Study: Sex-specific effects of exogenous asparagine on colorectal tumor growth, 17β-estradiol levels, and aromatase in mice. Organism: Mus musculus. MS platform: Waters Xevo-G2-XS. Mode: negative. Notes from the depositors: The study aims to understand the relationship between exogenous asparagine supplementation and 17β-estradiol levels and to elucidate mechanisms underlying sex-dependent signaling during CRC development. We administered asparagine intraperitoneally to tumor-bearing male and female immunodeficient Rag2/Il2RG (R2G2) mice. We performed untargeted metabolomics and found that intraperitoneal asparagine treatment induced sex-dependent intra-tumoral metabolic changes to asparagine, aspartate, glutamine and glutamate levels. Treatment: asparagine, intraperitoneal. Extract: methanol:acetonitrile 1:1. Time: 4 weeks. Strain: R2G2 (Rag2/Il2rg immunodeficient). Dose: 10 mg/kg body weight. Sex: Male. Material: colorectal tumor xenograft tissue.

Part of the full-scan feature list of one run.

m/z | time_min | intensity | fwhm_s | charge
253.215 | 0.09 | 1.7e3 | 5 | -
256.234 | 0.12 | 1.4e3 | 6 | -
215.070 | 0.13 | 9.1e2 | 5 | -
417.874 | 0.16 | 1.3e3 | 2 | -
215.073 | 0.16 | 9.5e2 | 3 | -
282.251 | 0.18 | 1.4e3 | 7 | -
231.943 | 0.19 | 1.8e3 | 7 | -
215.070 | 0.21 | 1.1e3 | 5 | -
279.232 | 0.21 | 2.8e3 | 14 | -
233.154 | 0.22 | 1.3e3 | 3 | -
282.248 | 0.24 | 1.3e3 | 5 | -
502.844 | 0.25 | 9.3e2 | 10 | -
417.871 | 0.26 | 1.1e3 | 11 | -
231.940 | 0.27 | 1.7e3 | 2 | -
233.151 | 0.27 | 1.2e3 | 4 | -
725.992 | 0.28 | 1.8e3 | 24 | -
282.248 | 0.28 | 1.3e3 | 2 | -
215.073 | 0.28 | 1.1e3 | 7 | -
255.232 | 0.29 | 7.3e3 | 4 | -
265.143 | 0.29 | 5.0e3 | 2 | -
727.005 | 0.29 | 1.0e3 | 5 | 2
711.476 | 0.29 | 9.8e2 | 16 | 2
725.490 | 0.32 | 2.2e3 | 15 | -
282.251 | 0.32 | 1.3e3 | 3 | -
502.852 | 0.33 | 9.6e2 | 3 | -
353.197 | 0.34 | 2.2e3 | 9 | 1
255.229 | 0.35 | 6.5e3 | 6 | -
498.929 | 0.35 | 5.6e3 | 3 | 1
262.878 | 0.35 | 1.5e3 | 3 | -
649.119 | 0.35 | 1.2e3 | 3 | 1
260.883 | 0.35 | 1.2e3 | 2 | -
98.949 | 0.35 | 1.2e3 | 3 | -
298.939 | 0.35 | 1.0e3 | 2 | -
353.158 | 0.36 | 4.0e3 | 2 | -
186.980 | 0.36 | 2.8e3 | 2 | -
253.081 | 0.36 | 2.2e3 | 3 | -
236.975 | 0.36 | 1.8e3 | 3 | -
253.215 | 0.36 | 1.5e3 | 6 | 1
239.066 | 0.36 | 5.2e3 | 2 | -
233.151 | 0.36 | 1.1e3 | 3 | -
374.988 | 0.36 | 1.1e3 | 3 | -
509.328 | 0.37 | 4.7e3 | 6 | 1
317.137 | 0.37 | 2.5e3 | 2 | -
341.178 | 0.37 | 2.0e3 | 2 | 1
505.333 | 0.37 | 1.8e3 | 2 | -
351.052 | 0.37 | 1.6e3 | 6 | -
305.078 | 0.37 | 1.5e3 | 4 | -
327.161 | 0.37 | 1.5e3 | 1 | -
251.046 | 0.37 | 1.3e3 | 2 | -
568.961 | 0.37 | 1.0e3 | 3 | -
283.108 | 0.37 | 5.1e3 | 3 | 1
105.918 | 0.37 | 4.6e3 | 3 | -
480.967 | 0.37 | 2.0e3 | 3 | -
241.007 | 0.37 | 1.8e3 | 2 | -
103.919 | 0.37 | 1.6e3 | 3 | -
530.964 | 0.37 | 1.3e3 | 2 | -
594.959 | 0.37 | 1.1e3 | 3 | -
107.919 | 0.37 | 1.0e3 | 2 | -
612.952 | 0.37 | 9.9e2 | 3 | -
713.990 | 0.37 | 9.5e2 | 12 | -
206.950 | 0.37 | 9.0e2 | 4 | -
229.157 | 0.37 | 9.0e2 | 2 | -
349.001 | 0.38 | 8.0e3 | 2 | 1
379.250 | 0.38 | 7.6e3 | 3 | 1
337.038 | 0.38 | 6.0e3 | 5 | -
349.239 | 0.38 | 5.3e3 | 3 | 1
430.971 | 0.38 | 4.0e3 | 3 | 1
444.973 | 0.38 | 4.0e3 | 3 | -
494.966 | 0.38 | 2.9e3 | 2 | -
109.028 | 0.38 | 1.9e3 | 5 | -
228.046 | 0.38 | 1.8e3 | 3 | -
544.965 | 0.38 | 1.7e3 | 2 | -
394.975 | 0.38 | 6.2e3 | 3 | 1
308.004 | 0.38 | 6.2e3 | 3 | 1
344.978 | 0.38 | 6.0e3 | 3 | -
339.977 | 0.38 | 5.8e3 | 3 | 1
346.973 | 0.38 | 4.2e3 | 3 | -
268.981 | 0.38 | 3.7e3 | 3 | -
377.067 | 0.38 | 3.6e3 | 3 | -
199.994 | 0.38 | 3.4e3 | 4 | 2
218.986 | 0.38 | 2.4e3 | 3 | -
318.977 | 0.38 | 1.7e3 | 3 | -
199.004 | 0.38 | 1.6e3 | 4 | -
93.033 | 0.39 | 8.8e3 | 3 | 1
307.192 | 0.39 | 8.5e3 | 3 | 1
380.976 | 0.39 | 7.3e3 | 3 | -
365.233 | 0.39 | 6.3e3 | 3 | 1
244.984 | 0.39 | 6.0e3 | 3 | -
322.212 | 0.39 | 4.7e3 | 3 | -
351.219 | 0.39 | 4.4e3 | 3 | 1
462.203 | 0.39 | 1.7e3 | 3 | -
378.155 | 0.39 | 1.7e3 | 3 | -
196.986 | 0.39 | 1.3e3 | 1 | -
201.020 | 0.39 | 1.1e3 | 6 | -
333.006 | 0.40 | 9.6e3 | 3 | 1
323.188 | 0.40 | 7.5e3 | 3 | -
550.279 | 0.40 | 6.2e3 | 3 | 1
661.281 | 0.40 | 3.5e3 | 3 | 1
493.331 | 0.40 | 3.4e3 | 4 | 1
350.124 | 0.40 | 3.0e3 | 3 | -
